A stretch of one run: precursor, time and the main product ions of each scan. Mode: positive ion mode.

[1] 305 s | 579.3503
ProductMz,rel. int.
579.3494,999
577.3539,544
577.3354,634
550.3032,390
511.0981,382
509.2549,357
508.7654,374
454.2130,447
427.3227,398
329.1639,512
307.1493,382
305.1886,390
227.1382,374
223.0978,374
219.0819,455
213.1075,398
209.1204,406
193.1214,382
193.0965,430
169.1286,374
151.0446,398
143.1112,455

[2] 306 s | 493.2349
ProductMz,rel. int.
493.2417,999
491.2698,990
490.2780,261
478.2943,330
457.1992,269
417.2200,356
415.2019,321
392.2137,330
365.1222,330
322.3025,287
298.1396,382
241.1179,252
225.2042,426
223.1420,321
208.9323,287
207.1409,348
204.0929,400
178.2187,287
167.0897,382
165.0531,426
139.0778,348
104.0617,269

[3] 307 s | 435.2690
ProductMz,rel. int.
435.2722,999
433.3219,124
433.2941,109
433.2552,380
433.1885,112
432.6957,115
417.1794,127
411.4469,150
399.2295,121
387.3568,118
377.9081,132
375.9605,138
348.0489,109
299.0304,138
285.7043,150
273.1620,104
265.1329,104
251.1691,121
251.1218,130
239.0486,101
233.1950,112
229.1581,112

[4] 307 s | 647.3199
ProductMz,rel. int.
645.3817,833
631.2518,666
629.3530,684
613.3531,925
535.2649,906
477.2504,721
449.1912,814
443.1122,759
423.2422,906
389.2237,666
376.9607,851
355.1996,666
344.2090,833
333.1657,721
329.1273,721
300.0776,629
293.1330,999
262.0405,666
257.0417,796
177.0198,999
153.1282,647
108.0875,759

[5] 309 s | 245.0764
ProductMz,rel. int.
245.0784,999
240.0345,93
231.0663,95
225.1207,84
224.1124,149
213.1451,62
204.1470,31
200.0978,138
193.0741,104
191.1981,84
180.0649,138
163.0803,121
161.0580,143
139.0028,146
135.0526,123
133.1063,90
127.1109,104

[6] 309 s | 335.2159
ProductMz,rel. int.
335.2206,999
333.1987,97
320.0840,75
319.3188,27
316.2852,65
314.1649,120
307.1315,112
271.1625,82
267.2405,15
262.0471,30
259.0945,57
229.9241,15
225.1326,90
222.1413,72
221.0747,107
215.0497,80
214.1516,72
179.1021,115
175.0736,80
162.9682,75
162.1359,102

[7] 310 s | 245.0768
ProductMz,rel. int.
245.0780,999
243.1062,272
227.1649,318
227.1259,193
226.0983,278
223.1302,210
222.9964,267
207.1754,290
204.0901,250
198.1458,284
194.2401,227
192.1349,284
189.1341,301
189.0848,233
165.1606,199
154.9637,204
147.0449,199
135.0593,528
134.0978,244
125.0660,193
118.0944,250
88.0807,244

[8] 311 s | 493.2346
ProductMz,rel. int.
491.2734,605
490.7762,924
490.2813,999
483.3572,757
467.3496,727
459.7947,605
441.3167,560
389.1531,651
359.2134,833
357.1680,787
348.2123,560
303.1956,605
259.2130,636
250.1356,560
249.1073,802
237.0741,560
230.0538,636
193.1156,681
173.0909,605
147.1246,742
145.0605,636
95.0287,560

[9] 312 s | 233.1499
ProductMz,rel. int.
233.1506,999
231.1388,224
217.1649,217
215.1926,116
214.0496,374
213.8603,245
203.0733,88
167.8263,320
166.0006,190
153.0174,306
149.0865,217
99.9849,265
96.9356,313

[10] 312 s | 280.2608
ProductMz,rel. int.
280.2645,999
278.2414,292
278.1864,387
273.1620,347
256.0502,238
250.2625,299
248.2331,265
236.1769,285
233.1432,285
232.0596,217
229.0706,231
224.1332,251
218.1251,380
217.1239,360
211.9929,285
206.0252,421
188.0025,184
187.2337,224
175.9251,150
155.0280,299
109.0705,387

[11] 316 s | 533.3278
ProductMz,rel. int.
531.6061,638
531.2731,819
531.0740,765
530.6310,648
530.2991,500
520.3499,627
516.3230,691
515.3228,999
501.5851,489
498.0965,532
373.2225,819
371.1868,521
369.2375,521
298.9893,532
283.1702,478
277.1802,478
246.1508,670
191.9944,489
149.0623,478
123.0818,627
111.0836,542
102.0695,616

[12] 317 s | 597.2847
ProductMz,rel. int.
597.2861,999
595.3423,251
595.2869,172
590.2697,145
577.3862,152
567.7897,176
516.4844,155
478.3124,190
435.1880,134
413.2498,158
407.1227,131
389.9312,155
363.2082,138
349.2049,165
322.1885,124
301.1373,141
261.1040,152
231.0694,152
205.9255,131
162.0346,131
160.1224,158
105.0060,127

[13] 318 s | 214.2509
ProductMz,rel. int.
214.2536,999
196.1116,172
188.0163,122
172.0765,153
153.1407,153
131.9402,184
125.9870,134
109.0956,176
89.8774,126

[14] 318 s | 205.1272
ProductMz,rel. int.
205.1305,999
203.1048,328
196.1311,152
190.1209,384
178.0754,376
159.1090,312
152.1399,344
134.9243,264
121.0347,328
115.0560,272

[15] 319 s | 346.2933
ProductMz,rel. int.
346.2907,999
340.1188,219
333.8856,401
329.2430,262
329.1636,401
325.2788,262
319.0806,299
313.2378,292
289.1699,211
251.0840,306
250.1829,284
249.1011,248
228.2085,452
227.1989,554
215.1373,292
169.0508,343
147.0425,211
107.9593,306
107.0842,306
102.0152,306
93.0734,467
91.9936,314

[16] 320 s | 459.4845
ProductMz,rel. int.
459.4850,353
457.2974,97
425.3210,94
413.2052,127
303.0883,99
295.2298,94
279.1520,112
256.8472,99
243.0939,97
231.2519,145
231.1541,104
230.2489,999
230.2109,122
218.7666,130
215.0614,117
212.2308,122
195.0372,107
187.8144,132
182.8210,130
164.0320,127
121.9275,125
95.0850,99

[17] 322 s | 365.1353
ProductMz,rel. int.
365.1324,999
363.2594,122
363.2162,233
363.1792,204
362.2376,102
357.2019,191
349.1973,108
348.1010,151
343.1095,131
329.2430,141
329.1852,138
320.1979,122
300.1467,187
271.1657,131
241.0747,131
237.1139,141
231.1480,99
195.0593,161
180.1156,128
163.0088,125
154.0187,174
153.0716,108

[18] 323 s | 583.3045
ProductMz,rel. int.
583.3049,999
581.3361,210
581.3145,201
580.3353,153
575.2736,165
566.5045,181
565.3350,153
534.6939,222
526.4921,169
519.1605,157
498.0871,210
491.2964,161
413.2129,193
387.2040,157
331.2104,157
325.1135,185
318.1176,153
273.6951,246
201.1153,169
179.8565,197
141.0871,165
121.1046,173

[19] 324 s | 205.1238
ProductMz,rel. int.
178.1210,946
161.1413,999
138.9581,810

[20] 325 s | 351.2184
ProductMz,rel. int.
349.2405,340
349.2305,330
349.2122,999
349.1561,439
348.2161,362
340.2693,439
335.2143,340
333.2130,351
331.3047,351
320.1231,505
319.9985,297
307.2536,351
305.1534,516
293.1638,340
290.2166,319
285.0689,187
272.9812,362
217.0741,373
209.0791,472
178.1391,527
176.9986,505
85.0292,319

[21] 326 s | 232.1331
ProductMz,rel. int.
232.1323,341
230.2483,999
230.1534,86
230.1051,95
230.0387,77
225.8857,82
213.2408,102
208.8287,75
203.0960,82
200.1935,80
195.1232,84
194.2207,115
191.1017,95
188.0667,197
178.9262,71
175.8459,77
169.1205,100
166.9816,89
149.9358,71
137.1387,77
131.0841,80
105.0304,84

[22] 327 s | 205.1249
ProductMz,rel. int.
187.1057,758
178.1255,568
160.1197,568
154.9711,999
147.0497,655

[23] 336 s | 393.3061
ProductMz,rel. int.
393.3096,999
391.2921,147
391.2566,151
391.2133,147
391.1582,180
364.1760,161
359.2173,175
343.1243,185
335.3031,270
299.2656,246
282.1361,208
279.1320,246
269.0069,246
268.3022,156
268.2664,284
229.1552,189
219.1258,185
181.0571,151
179.1127,180
173.1302,185
121.0631,166
91.0568,256

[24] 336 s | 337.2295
ProductMz,rel. int.
337.2299,999
335.2228,328
321.2530,313
319.1837,221
317.1707,328
299.1338,275
295.1848,259
275.1691,229
271.9267,244
266.2523,244
252.1385,480
251.1723,457
227.1319,252
225.1087,336
163.1080,252
161.1465,244
147.1149,198
119.0893,290
92.0642,229

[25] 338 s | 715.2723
ProductMz,rel. int.
599.2637,240
523.2458,260
521.2103,347
461.2855,235
327.1565,489
311.0870,403
299.3025,275
248.0696,250
247.0616,449
231.1268,229
219.1023,260
203.1047,229
202.0593,229
184.7989,229
179.0666,270
177.0542,999
163.0749,245
158.0712,285
149.0647,235
145.0261,510
137.0567,423
117.0337,515

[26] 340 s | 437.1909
ProductMz,rel. int.
437.1943,999
435.3180,86
435.2670,108
435.2168,76
417.2609,74
397.2239,82
387.2709,88
381.1304,96
349.1415,84
305.2091,88
301.0405,102
297.1852,130
291.1567,122
282.1528,76
247.0884,78
232.1264,86
229.1070,74
196.0837,106
165.0200,72
120.0949,78
119.0872,102
99.8675,90

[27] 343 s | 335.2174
ProductMz,rel. int.
335.2194,999
333.3073,552
333.2273,565
333.2025,460
333.1650,894
325.1708,579
320.2332,710
319.0341,513
314.1964,394
313.0156,421
295.1537,657
292.1795,447
281.2606,368
280.9870,355
280.7668,460
224.8070,526
218.1192,683
195.0147,605
173.0148,565
169.0532,552
158.9632,710
149.1350,486

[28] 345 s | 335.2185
ProductMz,rel. int.
335.2169,999
333.2018,211
332.8790,94
315.1536,263
283.1467,249
266.2120,192
256.9398,244
213.8867,174
206.9750,94
188.0054,263
181.0491,150
173.0753,220

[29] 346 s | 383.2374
ProductMz,rel. int.
383.2357,999
381.1384,266
363.2575,223
345.0554,280
341.2321,309
337.1559,525
329.3768,280
327.1807,359
327.1519,381
300.9025,216
294.1087,208
293.2083,259
276.8490,251
268.2567,259
257.0770,460
218.2106,251
191.1184,223
167.7929,216
165.0917,288
155.1075,367
154.1201,244
118.8614,251

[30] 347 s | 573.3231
ProductMz,rel. int.
555.3193,999
537.3021,362
529.1901,403
502.6819,467
463.1552,467
459.0309,362
415.2284,395
401.2332,362
395.2468,354
387.2330,354
386.2295,379
385.2206,443
384.2294,387
368.2474,435
323.1919,467
281.1339,362
265.1426,379
233.0825,387
179.1046,354
147.0787,354
141.9443,451
125.0949,435

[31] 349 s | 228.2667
ProductMz,rel. int.
228.2681,999
226.2180,149
226.1402,171
226.1073,166
213.1509,149
212.1293,198
211.1766,135
192.9055,175
188.9617,54
186.9589,166
181.1589,67
151.1105,185
149.0598,180
142.8231,243

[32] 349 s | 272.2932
ProductMz,rel. int.
272.2930,999
270.3045,162
246.9758,171
229.2184,137
182.0951,220
148.9262,152
146.8351,181
143.9934,215
113.9654,152

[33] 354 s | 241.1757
ProductMz,rel. int.
241.1766,999
239.1195,214
239.0949,246
236.2505,190
236.0700,166
206.7545,254
157.1044,262
133.1040,278
122.1056,238
88.9026,48

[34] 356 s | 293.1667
ProductMz,rel. int.
291.1974,396
291.0717,509
277.2265,754
277.1337,490
275.1625,792
275.1229,867
273.1752,283
217.1944,999
181.9097,264

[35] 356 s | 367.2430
ProductMz,rel. int.
367.2458,276
365.2173,157
365.1326,999
364.7116,179
360.8487,247
350.0569,132
349.2791,170
342.2290,191
342.1259,149
317.1281,242
311.1313,191
301.2442,149
277.1801,157
259.2066,136
247.1259,170
241.7736,183
183.9637,132
168.1462,153
165.0890,153
138.0517,132
132.9663,157
125.0949,162

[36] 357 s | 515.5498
ProductMz,rel. int.
515.5471,457
501.3528,265
500.3194,235
481.3506,253
421.2993,265
379.1083,229
343.2568,229
324.1524,211
297.1884,211
288.2498,229
278.2878,253
277.1335,235
259.2863,385
258.2790,999
245.2209,247
245.1398,265
223.9037,205
207.1008,241
190.2387,265
134.0885,235
131.0841,325
121.0981,229

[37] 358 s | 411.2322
ProductMz,rel. int.
411.2331,999
409.2494,147
409.1929,151
393.2588,151
374.2950,110
365.1296,155
354.2736,135
353.1207,130
331.1813,175
325.3288,163
323.6509,216
321.2313,135
302.1691,204
301.1731,253
234.1167,151
200.1286,192
167.0819,167
163.1053,192
135.0189,151
121.9472,155
101.0424,135
99.9590,245

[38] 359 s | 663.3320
ProductMz,rel. int.
663.3268,999
661.4456,299
661.3991,315
661.2514,299
627.3820,346
613.3973,385
596.2851,322
588.3121,299
579.8127,291
500.2214,315
491.3007,338
429.4021,393
426.1870,307
425.2261,330
371.1519,307
362.6958,291
338.1869,291
295.1571,378
265.1263,322
255.1464,315
236.1646,299
235.1533,464

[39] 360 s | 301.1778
ProductMz,rel. int.
301.1776,999
283.2804,213
283.0627,168
282.2529,241
281.1371,164
258.2519,195
246.2286,182
241.2229,191
232.0201,204
225.0936,213
203.1754,223
197.1999,168
193.1652,227
191.0301,191
185.0260,168
159.0134,286
155.1407,173
146.1147,191
139.1035,159
121.0126,159
111.0415,227
95.0888,254

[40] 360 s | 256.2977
ProductMz,rel. int.
256.2965,999
254.2634,446
239.1223,232
237.1873,277
219.1669,357
203.1016,339
197.0350,330
142.0201,500
123.0817,375
105.1262,375
100.9204,473

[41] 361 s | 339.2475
ProductMz,rel. int.
339.2491,576
337.3307,80
337.2363,83
337.1026,999
337.0530,69
336.6840,123
335.2758,37
331.2572,32
307.1451,170
304.6734,128
299.1506,32
277.1367,99
275.2083,107
267.1263,88
218.9399,120
217.0944,117
190.7770,125
180.0967,120
168.1667,99

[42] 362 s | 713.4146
ProductMz,rel. int.
713.4238,753
709.8882,588
697.4073,616
695.4324,588
693.3850,999
686.6947,671
675.3355,657
674.1154,698
661.7446,835
649.3463,588
603.3969,698
521.1165,602
519.2962,821
483.1685,616
459.2693,616
431.3012,698
415.2097,753
407.1942,602
358.1161,684
288.1820,753
228.1316,807
171.0959,602

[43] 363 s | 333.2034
ProductMz,rel. int.
333.2046,999
331.2864,622
318.1815,170
315.1992,773
295.1845,565
281.1405,754
279.2481,584
247.1320,829
225.1145,716
221.0715,245
197.1831,698
173.0777,565
169.9472,679
153.9223,905
149.0548,961

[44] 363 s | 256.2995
ProductMz,rel. int.
256.3004,999
241.1463,376
240.2036,355
240.0897,275
239.2059,268
239.1285,297
222.1916,290
221.1957,659
219.1787,326
211.2067,261
203.1839,290
198.1037,275
194.1929,261
193.1978,326
184.0635,319
183.9042,268
167.1423,376
146.1219,282
132.1367,348
123.1170,304
109.0995,362
87.1231,348

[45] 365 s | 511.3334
ProductMz,rel. int.
508.3275,782
508.2726,600
503.2979,750
491.3230,999
477.3156,616
466.2100,666
434.6728,900
416.9273,650
401.3081,633
395.2665,782
362.1920,666
335.1340,600
317.2096,732
289.1495,650
245.1275,583
225.0758,683
217.0887,616
206.7630,583
201.0787,732
153.0864,866
143.0919,750
119.0632,683

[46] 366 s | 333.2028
ProductMz,rel. int.
333.2024,999
331.2176,165
297.1026,102
287.1965,118
279.0886,184
258.3068,121
229.9360,102
229.9119,231
182.9312,176
165.0480,168

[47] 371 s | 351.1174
ProductMz,rel. int.
351.1186,999
349.1935,86
348.3200,95
330.0633,86
315.2312,124
314.9980,104
313.8968,124
311.1277,115
305.1152,92
291.9654,95
284.9412,112
282.1193,158
281.1740,118
233.1555,118
225.1027,158
224.1392,124
217.1210,81
200.0415,132
163.1435,135
145.8478,104
135.0491,98
111.0836,127

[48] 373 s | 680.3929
ProductMz,rel. int.
680.3929,999
678.1998,113
678.0754,115
677.8782,111
677.3899,98
670.2513,102
669.3936,100
623.2018,107
614.3939,98
587.3234,96
563.2758,127
453.2416,102
435.2375,123
404.1881,111
389.2278,96
359.2097,96
337.0960,113
301.1682,105
293.2081,121
261.1714,100
228.2010,111
227.1994,161

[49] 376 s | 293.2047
ProductMz,rel. int.
293.2072,999
291.1917,557
277.2265,256
247.1729,239
247.1166,345
191.0825,389
168.8360,424

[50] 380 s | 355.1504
ProductMz,rel. int.
355.1523,999
347.8596,148
338.2676,103
337.1301,114
333.1876,103
332.2038,141
321.2280,114
313.2377,107
313.1779,131
296.2789,152
292.0743,158
281.0272,117
276.9648,141
259.2002,131
251.1060,114
247.1572,124
245.0434,114
242.1358,155
207.9209,138
165.0915,93
142.9396,134
90.9941,158

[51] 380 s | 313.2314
ProductMz,rel. int.
311.2226,753
295.1642,701
277.2596,385
213.0636,631
182.0628,526
150.0651,666
149.0549,578
132.0887,684
128.0641,578
121.1025,999
113.9612,491
105.0324,701

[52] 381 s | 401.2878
ProductMz,rel. int.
401.2899,999
399.0824,160
398.1803,160
355.1771,197
351.6711,168
312.1537,180
284.2662,327
283.2582,575
265.9600,168
247.0821,185
245.1462,176
235.2297,214
234.2204,143
217.1650,164
153.0125,201
149.0355,185
146.0811,147
145.0461,189
139.0074,180
135.1161,176
133.1040,143
109.0310,176

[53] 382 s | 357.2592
ProductMz,rel. int.
357.2590,999
355.2769,157
355.1342,46
353.7756,43
338.8901,33
313.2438,99
312.2627,91
287.2640,62
287.1898,56
267.8557,31
261.1456,58
185.0180,75
164.9739,68
163.0753,292
163.0367,85
126.1500,79
105.0348,172
94.9898,74

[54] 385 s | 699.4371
ProductMz,rel. int.
699.4414,999
696.4096,440
691.1671,392
679.4404,368
679.4025,304
639.4139,456
506.3074,392
491.2612,360
453.9662,336
429.1342,320
357.1616,384
351.1823,400
301.1888,304
261.1456,360
229.0978,296
225.0399,416
213.1013,328
209.1625,352
209.0531,304
207.1409,296
175.1156,320
135.0814,344

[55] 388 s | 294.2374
ProductMz,rel. int.
278.2249,493
277.2180,959
275.2054,493
257.2014,586
249.2173,572
235.1779,453
221.1575,559
217.1563,226
187.0459,626
179.1428,866
175.8117,440
175.1473,999
161.1338,493
159.1240,559
135.1208,586
133.1040,612
119.0850,426
109.0976,440
107.9200,599
96.0910,639

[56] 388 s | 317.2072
ProductMz,rel. int.
317.2070,999
315.1641,50
311.7530,160
277.1735,130
256.2191,83
229.0979,80
205.7826,39
176.8874,72
168.8826,119
167.1258,91
158.8128,36
149.0501,119
128.0619,42
105.0386,97

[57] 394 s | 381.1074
ProductMz,rel. int.
381.1075,999
379.2833,292
363.8306,406
350.3962,154
347.2513,341
339.1287,122
307.7354,333
267.1756,171
265.0749,333
202.9658,171
200.1599,333
172.9863,422
155.9391,97
128.8380,187

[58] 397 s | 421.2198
ProductMz,rel. int.
421.2230,485
385.7175,82
343.2645,93
342.2706,338
341.2649,999
341.1805,78
340.7799,78
307.3584,108
307.2223,102
307.0932,95
291.2043,106
279.2052,82
277.0013,115
245.1245,113
241.9904,78
229.0708,95
189.1396,87
179.1234,69
163.9224,97
146.8592,85
129.0232,100
111.1088,80

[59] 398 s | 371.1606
ProductMz,rel. int.
371.1602,999
369.1687,244
368.8055,149
364.2330,172
355.2862,208
346.2098,122
345.2217,185
329.1962,131
328.1931,190
327.2058,217
317.2382,163
317.1566,172
301.2961,190
299.2578,108
283.2606,113
281.2410,154
268.2697,131
249.8430,203
220.7907,199
207.1812,158
97.1024,221
91.0530,221

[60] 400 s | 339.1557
ProductMz,rel. int.
339.1575,999
337.2362,85
337.1067,509
331.9681,72
323.2646,144
296.1739,144
261.1393,111
241.1366,170
239.9944,42
236.1587,134
207.1324,166
202.7871,163
193.1239,108
192.1019,137
155.1447,124
142.9394,144
121.1003,134
84.1122,134

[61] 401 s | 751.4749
ProductMz,rel. int.
751.4818,999
749.3972,241
725.4531,182
716.4446,186
695.9218,203
687.3206,207
674.1320,241
613.8022,182
609.9767,199
586.3447,186
551.2949,199
531.3079,267
506.3615,195
443.2130,216
371.1599,199
365.1291,288
356.2134,216
306.1836,203
296.1876,186
255.2288,195
181.0786,195
155.0406,220

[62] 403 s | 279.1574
ProductMz,rel. int.
277.1636,213
263.2405,158
245.2211,268
239.1503,274
220.1612,201
219.2142,286
193.1184,402
181.1214,280
166.9766,231
151.1445,274
150.0237,171
149.0242,999
139.1577,195
121.0281,262
107.0904,299
107.0574,256

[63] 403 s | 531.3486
ProductMz,rel. int.
531.3521,919
529.3666,442
529.3218,628
529.2621,442
513.3379,628
506.0032,477
465.9181,486
455.2269,451
449.2589,575
412.3156,389
387.2413,690
372.2417,380
371.2402,999
369.2284,857
363.2498,539
241.1118,442
227.1319,407
196.8732,460
147.1198,451
142.9373,495
133.1362,389
107.0863,468

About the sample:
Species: Homo sapiens
MS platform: maXis
Clinical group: healthy
Method: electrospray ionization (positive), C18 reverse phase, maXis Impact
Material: skin swab
Extract: ethanol-water (1:1)
Study: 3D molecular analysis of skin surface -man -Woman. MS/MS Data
